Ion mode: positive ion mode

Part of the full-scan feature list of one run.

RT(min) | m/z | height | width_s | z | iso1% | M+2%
16.63 | 499.398 | 1.3e2 | 7 | - | - | -
16.63 | 646.604 | 1.1e2 | 3 | - | - | -
16.63 | 421.345 | 1.0e2 | 15 | - | - | -
16.63 | 660.613 | 9.4e1 | 7 | - | - | -
16.63 | 394.332 | 7.4e1 | 4 | - | - | -
16.63 | 460.370 | 7.0e1 | 6 | - | - | -
16.63 | 668.195 | 6.5e1 | 3 | - | - | -
16.63 | 413.369 | 6.0e1 | 4 | - | - | -
16.63 | 724.625 | 5.8e1 | 3 | - | - | -
16.64 | 551.508 | 1.3e2 | 4 | - | - | -
16.64 | 647.559 | 1.3e2 | 5 | - | - | -
16.64 | 655.542 | 1.2e2 | 8 | - | - | -
16.64 | 450.388 | 1.1e2 | 6 | - | - | -
16.64 | 703.554 | 1.1e2 | 10 | - | - | -
16.64 | 581.471 | 1.1e2 | 4 | - | - | -
16.64 | 540.427 | 8.8e1 | 3 | - | - | -
16.64 | 486.385 | 8.4e1 | 4 | - | - | -
16.64 | 668.563 | 6.6e1 | 4 | - | - | -
16.64 | 354.279 | 6.1e1 | 11 | - | - | -
16.64 | 740.626 | 5.9e1 | 7 | - | - | -
16.65 | 454.371 | 1.7e2 | 7 | - | - | -
16.65 | 479.411 | 1.5e2 | 3 | - | - | -
16.65 | 617.468 | 1.5e2 | 5 | - | - | -
16.65 | 585.479 | 1.5e2 | 13 | - | - | -
16.65 | 623.555 | 1.4e2 | 3 | - | - | -
16.65 | 611.514 | 1.2e2 | 4 | - | - | -
16.65 | 516.424 | 1.0e2 | 11 | - | - | -
16.65 | 483.367 | 7.2e1 | 7 | - | - | -
16.65 | 556.566 | 5.1e1 | 6 | - | - | -
16.65 | 597.609 | 4.2e1 | 5 | - | - | -
16.66 | 455.392 | 1.4e2 | 10 | - | - | -
16.66 | 436.378 | 1.2e2 | 6 | - | - | -
16.66 | 596.592 | 1.1e2 | 6 | - | - | -
16.66 | 669.541 | 1.1e2 | 4 | - | - | -
16.66 | 610.611 | 1.0e2 | 5 | - | - | -
16.66 | 662.636 | 9.6e1 | 13 | - | - | -
16.66 | 419.339 | 8.8e1 | 4 | - | - | -
16.66 | 102.087 | 7.5e1 | 6 | - | - | -
16.66 | 355.291 | 7.3e1 | 8 | - | - | -
16.66 | 474.372 | 6.7e1 | 3 | - | - | -
16.66 | 741.617 | 5.6e1 | 3 | - | - | -
16.66 | 363.287 | 5.3e1 | 5 | - | - | -
16.66 | 876.686 | 4.5e1 | 4 | - | - | -
16.66 | 404.302 | 3.4e1 | 5 | - | - | -
16.67 | 542.426 | 1.4e2 | 5 | - | - | -
16.67 | 496.451 | 1.4e2 | 10 | - | - | -
16.67 | 555.448 | 1.4e2 | 3 | - | - | -
16.67 | 495.449 | 1.4e2 | 4 | - | - | -
16.67 | 629.513 | 1.2e2 | 5 | - | - | -
16.67 | 443.328 | 1.1e2 | 26 | - | - | -
16.67 | 742.620 | 7.1e1 | 5 | - | - | -
16.67 | 470.443 | 6.6e1 | 6 | - | - | -
16.67 | 420.352 | 5.2e1 | 7 | - | - | -
16.67 | 591.521 | 1.7e2 | 5 | - | - | -
16.67 | 514.411 | 8.0e1 | 7 | - | - | -
16.68 | 495.442 | 1.5e2 | 14 | - | - | -
16.68 | 582.478 | 1.2e2 | 6 | - | - | -
16.68 | 511.481 | 1.2e2 | 12 | - | - | -
16.68 | 369.308 | 7.7e1 | 4 | - | - | -
16.68 | 434.353 | 6.6e1 | 14 | - | - | -
16.68 | 353.287 | 4.9e1 | 7 | - | - | -
16.69 | 586.485 | 1.7e2 | 14 | - | - | -
16.69 | 481.429 | 1.6e2 | 24 | - | - | -
16.69 | 627.521 | 1.1e2 | 2 | - | - | -
16.69 | 411.358 | 9.2e1 | 14 | - | - | -
16.69 | 655.534 | 8.9e1 | 2 | - | - | -
16.69 | 409.349 | 5.9e1 | 5 | - | - | -
16.69 | 679.659 | 5.5e1 | 4 | - | - | -
16.70 | 545.452 | 1.7e2 | 5 | - | - | -
16.70 | 590.542 | 1.6e2 | 9 | - | - | -
16.70 | 414.264 | 1.6e2 | 5 | - | - | -
16.70 | 562.515 | 1.6e2 | 3 | - | - | -
16.70 | 622.596 | 1.5e2 | 5 | - | - | -
16.70 | 659.544 | 1.3e2 | 4 | - | - | -
16.70 | 357.258 | 1.3e2 | 30 | - | - | -
16.70 | 596.510 | 9.9e1 | 4 | - | - | -
16.70 | 483.442 | 9.6e1 | 8 | - | - | -
16.70 | 381.310 | 9.5e1 | 4 | - | - | -
16.70 | 397.328 | 9.4e1 | 9 | - | - | -
16.70 | 518.451 | 9.1e1 | 5 | - | - | -
16.70 | 749.536 | 8.6e1 | 12 | - | - | -
16.70 | 405.308 | 7.6e1 | 4 | - | - | -
16.70 | 446.342 | 7.3e1 | 5 | - | - | -
16.70 | 666.667 | 7.0e1 | 7 | - | - | -
16.70 | 395.330 | 5.8e1 | 4 | - | - | -
16.70 | 444.344 | 4.6e1 | 3 | - | - | -
16.70 | 688.498 | 4.2e1 | 4 | - | - | -
16.71 | 557.450 | 1.7e2 | 29 | - | - | -
16.71 | 600.497 | 1.6e2 | 5 | - | - | -
16.71 | 429.239 | 1.4e2 | 5 | - | - | -
16.71 | 597.499 | 1.3e2 | 5 | - | - | -
16.71 | 450.394 | 1.2e2 | 4 | - | - | -
16.71 | 492.425 | 1.2e2 | 17 | - | - | -
16.71 | 261.142 | 9.2e1 | 3 | - | - | -
16.72 | 616.558 | 1.2e2 | 6 | - | - | -
16.72 | 462.376 | 9.0e1 | 5 | - | - | -
16.72 | 273.165 | 7.9e1 | 7 | - | - | -
16.72 | 405.316 | 7.5e1 | 4 | - | - | -
16.72 | 413.381 | 5.3e1 | 4 | - | - | -
16.72 | 937.758 | 3.9e1 | 8 | - | - | -
